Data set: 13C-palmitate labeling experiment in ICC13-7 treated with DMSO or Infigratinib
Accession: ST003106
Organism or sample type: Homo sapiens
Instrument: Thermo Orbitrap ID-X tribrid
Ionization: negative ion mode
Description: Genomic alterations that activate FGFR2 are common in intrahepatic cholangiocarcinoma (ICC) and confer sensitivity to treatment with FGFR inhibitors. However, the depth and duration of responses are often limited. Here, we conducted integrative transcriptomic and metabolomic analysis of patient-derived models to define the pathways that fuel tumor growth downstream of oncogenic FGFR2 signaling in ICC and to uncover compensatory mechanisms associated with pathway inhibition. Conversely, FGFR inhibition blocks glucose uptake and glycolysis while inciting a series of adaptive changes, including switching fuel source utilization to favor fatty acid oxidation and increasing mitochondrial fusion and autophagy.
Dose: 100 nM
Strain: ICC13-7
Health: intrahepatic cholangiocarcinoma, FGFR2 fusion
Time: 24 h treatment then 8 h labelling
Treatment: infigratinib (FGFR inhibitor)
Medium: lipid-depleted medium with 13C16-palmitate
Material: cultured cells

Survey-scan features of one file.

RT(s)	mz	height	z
297	95.980	1.4e5	-
298	134.895	3.9e5	-
298	141.924	2.0e5	-
299	312.172	1.1e5	-
299	177.040	1.0e5	1
299	96.977	8.6e4	-
300	115.040	1.5e6	-
300	180.058	1.0e5	-
301	115.040	1.7e6	-
301	207.069	5.4e5	-
301	115.077	2.1e5	-
301	136.892	9.9e4	-
301	157.123	8.6e4	-
302	131.071	3.0e5	-
304	194.906	2.2e5	-
304	193.054	1.7e5	-
304	147.066	1.7e5	1
304	233.046	9.8e4	-
305	134.895	4.3e5	-
306	122.976	2.8e5	-
306	194.906	2.0e5	-
307	145.051	1.2e5	-
308	87.045	1.4e5	-
309	103.040	6.9e5	-
309	131.071	3.8e5	-
309	115.076	1.4e5	-
309	180.058	1.4e5	-
309	146.028	9.1e4	-
311	134.895	2.7e5	-
311	166.018	2.1e5	-
313	111.020	4.7e5	-
313	117.929	3.7e5	-
313	121.029	1.6e5	-
313	136.892	1.4e5	-
313	145.087	8.2e4	-
313	127.076	1.9e5	-
313	115.004	1.8e5	-
315	147.066	1.7e5	-
315	193.054	1.6e5	-
317	87.009	7.1e5	-
